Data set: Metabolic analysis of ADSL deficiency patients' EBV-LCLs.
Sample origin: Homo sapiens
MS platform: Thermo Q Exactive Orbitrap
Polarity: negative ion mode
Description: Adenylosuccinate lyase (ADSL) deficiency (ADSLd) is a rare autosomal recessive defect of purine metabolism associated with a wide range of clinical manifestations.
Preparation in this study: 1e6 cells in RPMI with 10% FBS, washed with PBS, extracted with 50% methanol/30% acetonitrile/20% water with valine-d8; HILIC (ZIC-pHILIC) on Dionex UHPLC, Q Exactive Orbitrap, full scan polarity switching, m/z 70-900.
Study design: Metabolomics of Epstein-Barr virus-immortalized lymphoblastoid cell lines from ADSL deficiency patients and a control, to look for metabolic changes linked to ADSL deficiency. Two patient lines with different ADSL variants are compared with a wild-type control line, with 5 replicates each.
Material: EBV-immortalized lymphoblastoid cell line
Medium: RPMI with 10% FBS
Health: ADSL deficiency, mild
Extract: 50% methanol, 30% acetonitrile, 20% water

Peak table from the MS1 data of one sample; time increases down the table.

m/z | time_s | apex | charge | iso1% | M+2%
232.925 | 140 | 1.1e5 | - | - | -
224.763 | 140 | 1.1e5 | - | - | -
174.955 | 140 | 9.1e4 | - | - | -
117.929 | 140 | 8.2e4 | - | - | -
249.782 | 140 | 6.4e4 | - | - | -
71.012 | 141 | 1.6e5 | - | - | -
173.957 | 141 | 1.4e5 | - | - | -
244.171 | 141 | 8.7e4 | - | - | -
312.012 | 141 | 7.7e4 | - | - | -
310.878 | 141 | 7.0e4 | - | - | -
163.113 | 141 | 6.3e4 | - | - | -
108.996 | 142 | 6.3e5 | - | - | -
228.932 | 142 | 5.0e5 | - | - | -
124.002 | 142 | 8.9e4 | - | - | -
93.019 | 142 | 8.5e4 | - | - | -
235.954 | 142 | 7.1e4 | - | - | -
268.740 | 142 | 6.8e4 | - | - | -
244.906 | 142 | 6.5e4 | - | - | -
131.013 | 142 | 6.5e4 | - | - | -
109.041 | 144 | 1.1e5 | - | - | -
268.925 | 144 | 9.7e4 | - | - | -
267.161 | 144 | 7.5e4 | - | - | -
166.957 | 145 | 2.4e5 | - | - | -
219.164 | 145 | 1.5e5 | - | - | -
870.587 | 145 | 1.0e5 | - | - | -
272.922 | 145 | 8.4e4 | - | - | -
215.838 | 145 | 6.3e4 | - | - | -
167.035 | 145 | 5.9e4 | - | - | -
219.187 | 146 | 1.5e5 | - | - | -
140.978 | 146 | 1.4e5 | - | - | -
266.741 | 146 | 7.5e4 | - | - | -
73.030 | 147 | 5.5e5 | - | - | -
75.015 | 147 | 4.3e5 | - | - | -
75.003 | 147 | 2.5e5 | - | - | -
206.950 | 147 | 1.4e5 | - | - | -
444.199 | 147 | 1.2e5 | - | - | -
221.150 | 147 | 9.7e4 | - | - | -
219.208 | 147 | 8.1e4 | - | - | -
315.058 | 147 | 8.1e4 | - | - | -
280.983 | 147 | 7.3e4 | - | - | -
112.999 | 147 | 5.7e4 | - | - | -
136.040 | 147 | 5.6e4 | - | - | -
371.067 | 147 | 4.9e4 | - | - | -
219.114 | 149 | 5.3e4 | - | - | -
184.968 | 150 | 3.1e5 | - | - | -
199.007 | 150 | 2.6e5 | - | - | -
307.167 | 150 | 2.3e5 | - | - | -
381.204 | 150 | 1.8e5 | - | - | -
183.078 | 150 | 1.3e5 | - | - | -
139.976 | 150 | 7.9e4 | - | - | -
305.176 | 150 | 7.6e4 | - | - | -
294.180 | 150 | 6.9e4 | - | - | -
764.525 | 150 | 6.7e4 | - | - | -
115.921 | 150 | 5.6e4 | - | - | -
873.674 | 150 | 5.5e4 | - | - | -
93.010 | 151 | 3.3e5 | - | - | -
75.011 | 151 | 2.8e5 | - | - | -
164.083 | 151 | 2.1e5 | - | - | -
764.565 | 151 | 2.0e5 | - | - | -
262.145 | 151 | 1.8e5 | - | - | -
337.907 | 151 | 1.7e5 | - | - | -
330.172 | 151 | 1.1e5 | - | - | -
149.061 | 151 | 9.1e4 | - | - | -
333.171 | 151 | 7.1e4 | - | - | -
328.156 | 151 | 6.9e4 | - | - | -
194.119 | 151 | 5.3e4 | - | - | -
141.067 | 152 | 6.4e5 | - | - | -
116.935 | 152 | 5.9e5 | - | - | -
214.833 | 152 | 5.5e5 | - | - | -
129.019 | 152 | 5.3e5 | - | - | -
248.080 | 152 | 4.9e5 | - | - | -
212.835 | 152 | 3.9e5 | - | - | -
132.929 | 152 | 3.9e5 | - | - | -
194.869 | 152 | 2.8e5 | - | - | -
152.072 | 152 | 2.6e5 | - | - | -
216.830 | 152 | 2.1e5 | - | - | -
242.176 | 152 | 2.0e5 | - | - | -
110.025 | 152 | 1.9e5 | - | - | -
203.869 | 152 | 1.6e5 | - | - | -
386.183 | 152 | 1.4e5 | - | - | -
205.867 | 152 | 1.4e5 | - | - | -
223.798 | 152 | 1.2e5 | - | - | -
193.051 | 152 | 1.1e5 | - | - | -
283.155 | 152 | 1.1e5 | - | - | -
325.156 | 152 | 1.1e5 | - | - | -
146.926 | 152 | 9.7e4 | - | - | -
190.016 | 152 | 9.4e4 | - | - | -
128.072 | 152 | 7.9e4 | - | - | -
136.863 | 152 | 7.6e4 | - | - | -
411.090 | 152 | 6.8e4 | - | - | -
219.141 | 152 | 5.9e4 | - | - | -
163.076 | 152 | 5.4e4 | - | - | -
480.310 | 154 | 6.3e5 | 1 | 23 | -
171.066 | 154 | 5.2e5 | - | - | -
241.073 | 154 | 5.1e5 | - | - | -
238.109 | 154 | 5.1e5 | 1 | 15 | -
556.327 | 154 | 4.3e5 | - | - | -
199.061 | 154 | 4.2e5 | - | - | -
213.077 | 154 | 4.1e5 | - | - | -
125.900 | 154 | 4.1e5 | - | - | -
155.071 | 154 | 3.9e5 | - | - | -
584.358 | 154 | 3.8e5 | - | - | -
436.284 | 154 | 3.7e5 | - | - | -
159.066 | 154 | 3.1e5 | - | - | -
260.129 | 154 | 3.0e5 | - | - | -
155.035 | 154 | 2.7e5 | - | - | -
247.119 | 154 | 2.6e5 | - | - | -
255.088 | 154 | 2.5e5 | - | - | -
464.315 | 154 | 2.4e5 | - | - | -
227.093 | 154 | 2.4e5 | - | - | -
223.109 | 154 | 2.3e5 | - | - | -
269.103 | 154 | 2.0e5 | - | - | -
397.199 | 154 | 2.0e5 | - | - | -
478.295 | 154 | 1.9e5 | - | - | -
297.135 | 154 | 1.7e5 | - | - | -
271.119 | 154 | 1.7e5 | - | - | -
159.103 | 154 | 1.7e5 | - | - | -
165.056 | 154 | 1.6e5 | - | - | -
283.119 | 154 | 1.6e5 | - | - | -
159.030 | 154 | 1.6e5 | - | - | -
125.061 | 154 | 1.6e5 | - | - | -
183.066 | 154 | 1.5e5 | - | - | -
269.139 | 154 | 1.4e5 | - | - | -
239.093 | 154 | 1.3e5 | - | - | -
238.122 | 154 | 1.3e5 | - | - | -
299.114 | 154 | 1.3e5 | - | - | -
315.145 | 154 | 1.3e5 | - | - | -
183.103 | 154 | 1.2e5 | - | - | -
225.077 | 154 | 1.2e5 | - | - | -
241.108 | 154 | 1.2e5 | - | - | -
285.135 | 154 | 1.2e5 | - | - | -
281.140 | 154 | 1.2e5 | - | - | -
169.051 | 154 | 1.2e5 | - | - | -
153.056 | 154 | 1.2e5 | - | - | -
253.109 | 154 | 1.2e5 | - | - | -
255.124 | 154 | 1.2e5 | - | - | -
313.130 | 154 | 1.1e5 | - | - | -
197.082 | 154 | 1.1e5 | - | - | -
299.150 | 154 | 1.1e5 | - | - | -
133.066 | 154 | 1.1e5 | - | - | -
221.801 | 154 | 1.1e5 | - | - | -
181.087 | 154 | 1.1e5 | - | - | -
124.040 | 154 | 1.0e5 | - | - | -
351.145 | 154 | 1.0e5 | - | - | -
211.098 | 154 | 1.0e5 | - | - | -
214.071 | 154 | 1.0e5 | - | - | -
109.030 | 154 | 9.9e4 | - | - | -
365.161 | 154 | 9.9e4 | - | - | -
261.134 | 154 | 9.7e4 | - | - | -
139.040 | 154 | 9.6e4 | - | - | -
126.056 | 154 | 9.5e4 | - | - | -
139.076 | 154 | 9.4e4 | - | - | -
295.119 | 154 | 9.3e4 | - | - | -
323.150 | 154 | 8.8e4 | - | - | -
300.120 | 154 | 8.7e4 | - | - | -
195.066 | 154 | 8.4e4 | - | - | -
254.104 | 154 | 8.4e4 | - | - | -
149.024 | 154 | 8.2e4 | - | - | -
309.135 | 154 | 7.7e4 | - | - | -
295.228 | 154 | 7.6e4 | - | - | -
195.103 | 154 | 7.6e4 | - | - | -
243.124 | 154 | 7.4e4 | - | - | -
213.113 | 154 | 7.0e4 | - | - | -
279.124 | 154 | 6.7e4 | - | - | -
337.166 | 154 | 6.6e4 | - | - | -
271.228 | 154 | 6.4e4 | - | - | -
351.182 | 154 | 5.9e4 | - | - | -
179.071 | 154 | 5.5e4 | - | - | -
143.071 | 155 | 6.4e5 | - | - | -
117.056 | 155 | 5.4e5 | - | - | -
123.057 | 155 | 4.8e5 | - | - | -
99.057 | 155 | 4.4e5 | - | - | -
143.035 | 155 | 4.4e5 | - | - | -
231.087 | 155 | 4.3e5 | - | - | -
177.023 | 155 | 4.3e5 | - | - | -
187.061 | 155 | 4.2e5 | - | - | -
156.067 | 155 | 4.2e5 | - | - | -
127.040 | 155 | 4.1e5 | - | - | -
133.992 | 155 | 3.8e5 | - | - | -
215.093 | 155 | 3.7e5 | - | - | -
188.093 | 155 | 3.7e5 | - | - | -
158.082 | 155 | 3.5e5 | - | - | -
201.077 | 155 | 3.5e5 | - | - | -
454.112 | 155 | 3.5e5 | - | - | -
145.051 | 155 | 3.4e5 | - | - | -
245.103 | 155 | 3.3e5 | - | - | -
185.046 | 155 | 2.9e5 | - | - | -
226.109 | 155 | 2.8e5 | - | - | -
170.082 | 155 | 2.8e5 | - | - | -
99.045 | 155 | 2.7e5 | - | - | -
243.087 | 155 | 2.7e5 | - | - | -
140.072 | 155 | 2.5e5 | - | - | -
217.072 | 155 | 2.4e5 | - | - | -
233.103 | 155 | 2.2e5 | - | - | -
131.035 | 155 | 2.1e5 | - | - | -
133.087 | 155 | 2.1e5 | - | - | -
99.009 | 155 | 2.0e5 | - | - | -
199.098 | 155 | 2.0e5 | - | - | -
113.061 | 155 | 2.0e5 | - | - | -
131.071 | 155 | 1.9e5 | - | - | -
184.061 | 155 | 1.9e5 | - | - | -
229.072 | 155 | 1.8e5 | - | - | -
144.067 | 155 | 1.8e5 | - | - | -
111.045 | 155 | 1.8e5 | - | - | -
211.061 | 155 | 1.8e5 | - | - | -
224.093 | 155 | 1.7e5 | - | - | -
257.103 | 155 | 1.7e5 | - | - | -
229.109 | 155 | 1.7e5 | - | - | -
186.077 | 155 | 1.6e5 | - | - | -
141.056 | 155 | 1.6e5 | - | - | -
203.093 | 155 | 1.6e5 | - | - | -
203.056 | 155 | 1.6e5 | - | - | -
187.098 | 155 | 1.4e5 | - | - | -
175.061 | 155 | 1.4e5 | - | - | -
217.119 | 155 | 1.4e5 | - | - | -
247.082 | 155 | 1.3e5 | - | - | -
215.056 | 155 | 1.2e5 | - | - | -
217.108 | 155 | 1.2e5 | - | - | -
196.098 | 155 | 1.2e5 | - | - | -
189.077 | 155 | 1.2e5 | - | - | -
198.077 | 155 | 1.2e5 | - | - | -
261.098 | 155 | 1.2e5 | - | - | -
209.082 | 155 | 1.1e5 | - | - | -
95.025 | 155 | 1.1e5 | - | - | -
219.087 | 155 | 1.1e5 | - | - | -
267.124 | 155 | 1.1e5 | - | - | -
167.071 | 155 | 1.1e5 | - | - | -
287.114 | 155 | 1.1e5 | - | - | -
145.087 | 155 | 1.0e5 | - | - | -
174.077 | 155 | 1.0e5 | - | - | -
325.166 | 155 | 1.0e5 | - | - | -
259.083 | 155 | 1.0e5 | - | - | -
188.035 | 155 | 9.4e4 | - | - | -
271.083 | 155 | 8.8e4 | - | - | -
125.024 | 155 | 8.7e4 | - | - | -
180.067 | 155 | 8.3e4 | - | - | -
138.056 | 155 | 7.8e4 | - | - | -
311.114 | 155 | 7.7e4 | - | - | -
205.072 | 155 | 7.6e4 | - | - | -
207.088 | 155 | 7.5e4 | - | - | -
259.119 | 155 | 7.5e4 | - | - | -
177.077 | 155 | 7.1e4 | - | - | -
285.098 | 155 | 6.8e4 | - | - | -
363.145 | 155 | 6.4e4 | - | - | -
347.150 | 155 | 6.2e4 | - | - | -
140.035 | 155 | 5.6e4 | - | - | -
127.051 | 155 | 5.3e4 | - | - | -
132.868 | 156 | 2.8e5 | - | - | -
103.040 | 156 | 2.5e5 | - | - | -
481.247 | 156 | 2.4e5 | 2 | 45 | -
162.023 | 156 | 2.1e5 | - | - | -
201.088 | 156 | 1.7e5 | - | - | -
470.255 | 156 | 1.7e5 | - | - | -
125.036 | 156 | 1.4e5 | - | - | -
145.014 | 156 | 1.3e5 | - | - | -
122.025 | 156 | 1.1e5 | - | - | -
172.098 | 156 | 1.0e5 | - | - | -
494.255 | 156 | 8.9e4 | - | - | -
176.817 | 157 | 2.9e5 | - | - | -
96.960 | 157 | 6.8e4 | - | - | -
208.098 | 157 | 6.8e4 | - | - | -
117.929 | 159 | 6.9e4 | - | - | -
213.054 | 160 | 1.2e5 | - | - | -
194.906 | 161 | 5.5e5 | - | - | -
150.056 | 161 | 1.1e5 | - | - | -
195.906 | 161 | 9.4e4 | - | - | -
114.936 | 162 | 1.6e5 | - | - | -
94.993 | 162 | 7.3e4 | - | - | -
125.900 | 164 | 2.4e5 | - | - | -
80.917 | 165 | 2.6e5 | - | - | -
133.051 | 165 | 1.7e5 | - | - | -
170.997 | 166 | 6.2e5 | - | - | -
268.740 | 166 | 6.6e4 | - | - | -
252.088 | 166 | 5.2e4 | - | - | -
225.088 | 166 | 4.8e4 | - | - | -
267.233 | 168 | 5.4e4 | - | - | -
240.085 | 169 | 1.2e5 | - | - | -
437.215 | 169 | 8.0e4 | - | - | -
146.082 | 169 | 7.9e4 | - | - | -
262.067 | 169 | 6.5e4 | - | - | -
371.066 | 169 | 5.7e4 | - | - | -
281.099 | 170 | 2.7e5 | - | - | -
298.030 | 170 | 8.2e4 | - | - | -
392.069 | 170 | 7.7e4 | - | - | -
140.986 | 170 | 5.8e4 | - | - | -
271.228 | 170 | 4.8e4 | - | - | -
73.030 | 171 | 5.4e5 | - | - | -
162.077 | 171 | 2.9e5 | - | - | -
207.830 | 171 | 5.4e4 | - | - | -
172.993 | 173 | 4.9e4 | - | - | -
219.161 | 173 | 4.8e4 | - | - | -
204.088 | 174 | 5.0e4 | - | - | -
179.035 | 175 | 2.7e5 | - | - | -
300.028 | 175 | 7.4e4 | - | - | -
230.140 | 175 | 6.8e4 | - | - | -
219.208 | 175 | 6.2e4 | - | - | -
218.114 | 175 | 4.9e4 | - | - | -
88.041 | 176 | 2.2e5 | - | - | -
173.957 | 176 | 2.2e5 | - | - | -
272.922 | 176 | 7.5e4 | - | - | -
292.141 | 176 | 6.1e4 | - | - | -
123.045 | 176 | 5.5e4 | - | - | -
180.042 | 176 | 5.2e4 | - | - | -
94.984 | 176 | 5.0e4 | - | - | -
377.983 | 178 | 8.0e4 | - | - | -
244.906 | 178 | 7.4e4 | - | - | -
185.013 | 178 | 5.5e4 | - | - | -
202.072 | 178 | 5.1e4 | - | - | -
154.037 | 180 | 5.6e4 | - | - | -
218.067 | 180 | 4.9e4 | - | - | -
251.148 | 181 | 6.5e4 | - | - | -
190.072 | 183 | 2.4e5 | - | - | -
148.007 | 183 | 1.0e5 | - | - | -
144.030 | 183 | 7.8e4 | - | - | -
76.970 | 184 | 2.9e5 | - | - | -
80.917 | 184 | 2.5e5 | - | - | -
110.976 | 184 | 1.5e5 | - | - | -
180.034 | 184 | 1.2e5 | - | - | -
281.003 | 184 | 4.8e4 | - | - | -
125.900 | 185 | 2.4e5 | - | - | -
195.139 | 185 | 5.6e4 | - | - | -
94.978 | 185 | 5.1e4 | - | - | -
252.169 | 186 | 6.1e4 | - | - | -
174.049 | 186 | 5.6e4 | - | - | -
334.897 | 188 | 2.1e5 | - | - | -
82.954 | 188 | 2.0e5 | - | - | -
302.066 | 188 | 7.8e4 | - | - | -
222.915 | 188 | 5.2e4 | - | - | -
329.086 | 189 | 3.9e5 | 1 | 12 | -
266.090 | 189 | 3.2e5 | 1 | 14 | -
346.016 | 189 | 1.7e5 | - | - | -
348.014 | 189 | 1.5e5 | - | - | -
400.868 | 189 | 1.4e5 | - | - | -
312.012 | 189 | 1.2e5 | - | - | -
268.925 | 189 | 8.3e4 | - | - | -
288.071 | 189 | 7.0e4 | - | - | -
158.046 | 189 | 6.0e4 | - | - | -
215.129 | 189 | 5.6e4 | - | - | -
73.030 | 190 | 4.6e5 | - | - | -
294.904 | 190 | 2.3e5 | - | - | -
156.943 | 190 | 7.6e4 | - | - | -
309.096 | 190 | 5.5e4 | - | - | -
241.145 | 190 | 5.1e4 | - | - | -
196.029 | 192 | 2.2e5 | - | - | -
125.900 | 192 | 1.9e5 | - | - | -
135.051 | 192 | 1.1e5 | - | - | -
312.915 | 192 | 1.0e5 | - | - | -
243.081 | 193 | 9.1e4 | - | - | -
290.988 | 193 | 7.5e4 | - | - | -
395.133 | 193 | 7.0e4 | - | - | -
131.013 | 193 | 6.0e4 | - | - | -
228.932 | 194 | 5.4e5 | - | - | -
219.144 | 194 | 5.5e4 | - | - | -
89.017 | 195 | 3.0e5 | - | - | -
89.033 | 195 | 2.9e5 | - | - | -
188.939 | 195 | 2.5e5 | - | - | -
103.999 | 197 | 6.2e5 | - | - | -
78.919 | 197 | 2.5e5 | - | - | -
307.112 | 197 | 2.0e5 | - | - | -
118.005 | 197 | 7.9e4 | - | - | -
84.951 | 197 | 7.8e4 | - | - | -
163.040 | 197 | 6.9e4 | - | - | -
118.051 | 197 | 5.8e4 | - | - | -
102.056 | 198 | 6.3e5 | - | - | -
173.045 | 198 | 6.0e5 | - | - | -
91.029 | 198 | 4.7e5 | - | - | -
89.021 | 198 | 3.7e5 | - | - | -
80.917 | 198 | 2.5e5 | - | - | -
125.900 | 198 | 2.1e5 | - | - | -
172.062 | 198 | 1.2e5 | - | - | -
194.940 | 198 | 5.2e4 | - | - | -
73.030 | 199 | 4.7e5 | - | - | -
186.046 | 199 | 2.8e5 | - | - | -
83.036 | 199 | 7.6e4 | - | - | -
202.072 | 199 | 6.9e4 | - | - | -
272.884 | 199 | 6.8e4 | - | - | -
238.979 | 199 | 5.8e4 | - | - | -
158.851 | 199 | 5.5e4 | - | - | -
221.012 | 200 | 3.6e5 | - | - | -
89.034 | 200 | 3.0e5 | - | - | -
111.009 | 200 | 6.9e4 | - | - | -
178.072 | 200 | 5.5e4 | - | - | -
213.113 | 200 | 5.5e4 | - | - | -
154.947 | 202 | 2.8e5 | - | - | -
232.925 | 202 | 2.6e5 | - | - | -
80.917 | 203 | 2.6e5 | - | - | -
174.955 | 203 | 1.5e5 | - | - | -
252.884 | 203 | 1.2e5 | - | - | -
254.882 | 203 | 1.1e5 | - | - | -
100.004 | 204 | 1.0e5 | - | - | -
94.983 | 204 | 9.2e4 | - | - | -
108.022 | 204 | 9.1e4 | - | - | -
269.249 | 204 | 7.5e4 | - | - | -
346.995 | 204 | 5.3e4 | - | - | -
149.024 | 204 | 4.9e4 | - | - | -
89.033 | 205 | 3.0e5 | - | - | -
89.015 | 205 | 2.8e5 | - | - | -
156.963 | 205 | 1.0e5 | - | - | -
139.023 | 205 | 7.6e4 | - | - | -
219.208 | 205 | 6.0e4 | - | - | -
